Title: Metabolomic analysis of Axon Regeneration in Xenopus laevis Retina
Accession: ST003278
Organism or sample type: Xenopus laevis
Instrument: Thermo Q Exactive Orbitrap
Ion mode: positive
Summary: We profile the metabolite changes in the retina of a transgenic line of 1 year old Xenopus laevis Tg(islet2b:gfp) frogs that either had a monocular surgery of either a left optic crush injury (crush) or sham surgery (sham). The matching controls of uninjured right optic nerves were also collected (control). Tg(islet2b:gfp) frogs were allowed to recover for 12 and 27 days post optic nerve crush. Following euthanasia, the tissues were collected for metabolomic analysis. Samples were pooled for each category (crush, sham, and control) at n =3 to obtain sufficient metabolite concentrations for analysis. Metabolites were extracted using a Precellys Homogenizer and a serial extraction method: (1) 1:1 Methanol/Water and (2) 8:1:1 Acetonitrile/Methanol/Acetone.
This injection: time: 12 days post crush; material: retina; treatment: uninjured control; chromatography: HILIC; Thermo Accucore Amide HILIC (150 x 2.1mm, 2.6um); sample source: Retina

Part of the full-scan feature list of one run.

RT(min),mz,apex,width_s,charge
3.12,124.087,5.6e5,24,-
3.12,284.324,3.6e5,7,-
3.14,114.066,1.4e6,10,1
3.14,166.072,1.3e6,8,-
3.14,257.302,7.0e5,9,-
3.14,271.274,5.7e5,51,1
3.14,228.232,5.1e5,9,1
3.14,313.320,4.7e5,13,-
3.14,320.288,4.0e5,9,-
3.14,182.190,3.8e5,20,-
3.14,251.185,3.5e5,140,-
3.14,599.388,2.9e5,9,1
3.14,256.263,2.5e5,9,-
3.14,320.294,2.3e5,5,-
3.14,369.383,1.9e5,7,-
3.14,83.053,1.7e5,4,-
3.14,83.068,1.6e5,7,-
3.14,554.286,1.6e5,6,-
3.14,86.727,1.5e5,6,-
3.15,146.117,7.5e5,4,-
3.15,314.304,5.5e5,20,1
3.15,263.088,5.4e5,5,-
3.15,233.201,5.2e5,9,1
3.15,282.315,4.8e5,4,-
3.15,284.327,4.6e5,4,-
3.15,285.289,4.4e5,32,-
3.15,318.278,3.6e5,5,-
3.15,353.144,3.3e5,6,1
3.15,312.289,2.6e5,5,-
3.15,366.291,2.5e5,8,-
3.15,277.113,2.3e5,14,-
3.15,270.278,2.0e5,6,-
3.15,402.357,1.9e5,9,-
3.15,360.237,1.5e5,20,-
3.15,495.089,1.4e5,8,-
3.17,786.599,1.1e6,5,1
3.17,756.552,7.7e5,5,1
3.17,784.584,6.4e5,4,1
3.17,754.536,3.7e5,4,1
3.17,744.588,2.9e5,4,1
3.17,716.557,2.7e5,4,1
3.17,822.598,1.7e5,4,-
3.19,704.520,7.3e5,6,1
3.19,84.508,6.2e5,6,-
3.19,81.505,3.5e5,5,-
3.19,84.620,2.8e5,6,-
3.19,747.571,1.9e5,6,-
3.24,718.572,8.6e5,6,1
3.24,788.615,6.0e5,4,1
3.27,198.185,1.7e5,4,-
3.29,86.097,7.9e5,7,-
3.29,83.062,7.3e5,13,-
3.31,778.536,1.1e6,7,1
3.31,89.618,1.1e6,5,-
3.31,830.567,9.3e5,7,1
3.31,792.588,6.2e5,7,1
3.31,92.732,5.4e5,7,-
3.31,89.729,5.0e5,7,-
3.31,909.617,4.8e5,6,-
3.31,818.567,3.1e5,7,1
3.31,89.394,2.9e5,7,-
3.31,92.844,2.6e5,7,-
3.31,764.557,2.5e5,7,1
3.31,820.583,2.2e5,7,1
3.31,794.605,2.2e5,6,1
3.31,92.508,2.1e5,7,-
3.31,92.731,1.9e5,7,-
3.31,188.164,1.7e5,6,-
3.31,89.728,1.6e5,7,-
3.31,89.840,1.5e5,6,-
3.33,272.185,7.0e5,23,1
3.33,756.552,6.4e5,6,1
3.33,818.603,5.5e5,7,1
3.33,784.585,5.3e5,6,1
3.33,828.552,3.8e5,7,1
3.33,89.617,3.4e5,5,-
3.33,754.536,3.3e5,6,-
3.33,790.572,2.9e5,7,1
3.33,826.536,2.6e5,13,1
3.33,883.601,2.0e5,7,1
3.33,802.536,2.0e5,20,1
3.33,84.284,1.8e5,5,-
3.33,86.727,1.7e5,5,-
3.33,858.598,1.6e5,8,1
3.34,734.557,9.7e5,5,-
3.34,104.107,8.2e5,7,-
3.38,528.307,9.8e5,4,-
3.40,464.312,2.5e5,4,-
3.41,83.053,1.6e5,12,-
3.43,706.536,1.0e6,12,1
3.43,81.394,6.8e5,10,-
3.43,704.520,6.6e5,10,-
3.43,746.568,4.2e5,8,-
3.43,744.588,2.8e5,10,-
3.43,83.056,2.7e5,14,-
3.43,426.356,2.5e5,6,-
3.43,84.508,2.2e5,8,-
3.43,81.393,2.1e5,8,-
3.43,755.539,1.8e5,18,-
3.43,736.574,1.6e5,8,-
3.43,744.552,1.6e5,8,-
3.45,734.567,1.4e6,10,-
3.45,104.107,1.0e6,4,-
3.45,186.148,5.8e5,12,-
3.45,719.576,3.6e5,8,-
3.45,233.201,3.0e5,5,-
3.45,257.302,2.8e5,10,-
3.45,284.324,2.0e5,5,-
3.45,352.181,2.0e5,5,-
3.45,282.315,1.8e5,8,-
3.47,219.149,2.4e5,6,-
3.47,554.323,1.8e5,26,-
3.47,95.061,1.7e5,12,-
3.47,149.082,1.6e5,86,-
3.48,528.307,1.1e6,26,-
3.50,526.283,3.8e5,13,-
3.52,84.058,7.8e5,28,-
3.52,136.112,2.3e5,24,-
3.54,248.221,1.4e6,8,1
3.54,104.107,1.1e6,4,-
3.54,86.097,9.8e5,4,-
3.54,205.079,8.1e5,6,-
3.54,337.239,4.9e5,4,-
3.54,180.058,4.6e5,4,-
3.54,136.050,4.1e5,134,-
3.54,199.001,2.8e5,7,-
3.54,195.149,2.6e5,24,-
3.54,620.435,2.5e5,9,-
3.54,432.279,2.4e5,4,-
3.54,908.541,2.3e5,29,-
3.54,664.461,2.2e5,4,-
3.54,378.197,2.1e5,10,-
3.54,202.180,2.1e5,26,-
3.54,353.144,2.0e5,5,-
3.54,200.166,2.0e5,10,-
3.55,426.356,1.9e5,15,-
3.55,504.307,1.8e5,14,-
3.57,184.072,7.6e5,4,-
3.57,568.314,5.3e5,15,-
3.57,80.050,4.1e5,32,-
3.57,568.309,2.5e5,15,-
3.57,79.030,1.8e5,115,-
3.57,184.070,1.6e5,13,-
3.57,550.385,1.4e5,3,-
3.59,84.058,8.6e5,6,-
3.59,100.087,5.1e5,45,-
3.59,547.357,2.5e5,28,-
3.59,522.333,1.5e5,5,-
3.61,96.056,3.5e5,71,-
3.61,98.043,1.6e5,69,-
3.62,991.669,2.0e5,7,-
3.66,882.526,4.3e5,30,1
3.66,989.654,3.3e5,7,1
3.66,494.303,1.4e5,5,-
3.68,524.370,8.8e5,6,1
3.68,482.323,2.9e5,24,-
3.69,84.058,9.0e5,15,-
3.69,71.025,5.7e5,120,-
3.69,529.310,3.9e5,23,1
3.69,454.291,3.9e5,12,-
3.69,126.128,3.5e5,14,-
3.69,550.327,2.5e5,7,-
3.69,478.291,2.2e5,17,-
3.69,526.312,2.1e5,13,-
3.69,67.030,1.6e5,94,-
3.71,362.253,2.0e5,4,-
3.73,152.056,1.2e6,3,-
3.73,184.073,8.6e5,10,-
3.73,480.307,7.2e5,28,1
3.75,571.357,7.2e5,26,-
3.75,703.573,2.2e5,23,1
3.75,142.083,1.8e5,24,-
3.75,548.369,1.7e5,22,-
3.75,556.338,1.4e5,27,-
3.76,95.024,6.5e5,125,-
3.76,91.114,6.2e5,105,-
3.76,80.050,5.7e5,20,-
3.76,84.081,2.2e5,125,-
3.78,83.056,3.2e5,9,-
3.78,193.083,2.5e5,5,-
3.80,184.073,1.0e6,21,-
3.80,546.354,8.1e5,28,-
3.80,571.347,7.0e5,34,-
3.80,568.361,5.1e5,18,1
3.80,568.357,3.6e5,20,1
3.80,525.363,2.3e5,27,-
3.80,142.142,1.9e5,44,-
3.82,508.338,6.0e5,38,1
3.82,94.065,5.9e5,89,-
3.87,989.653,1.7e5,15,1
3.89,118.123,1.5e6,7,-
3.89,516.307,2.2e5,36,1
3.90,518.323,5.1e5,34,1
3.90,83.068,1.7e5,5,-
3.92,83.053,1.9e5,10,-
3.92,83.068,1.7e5,6,-
3.94,615.339,1.8e5,29,-
3.96,84.058,7.1e5,9,-
3.97,468.307,7.0e5,28,1
3.97,202.179,6.5e5,4,-
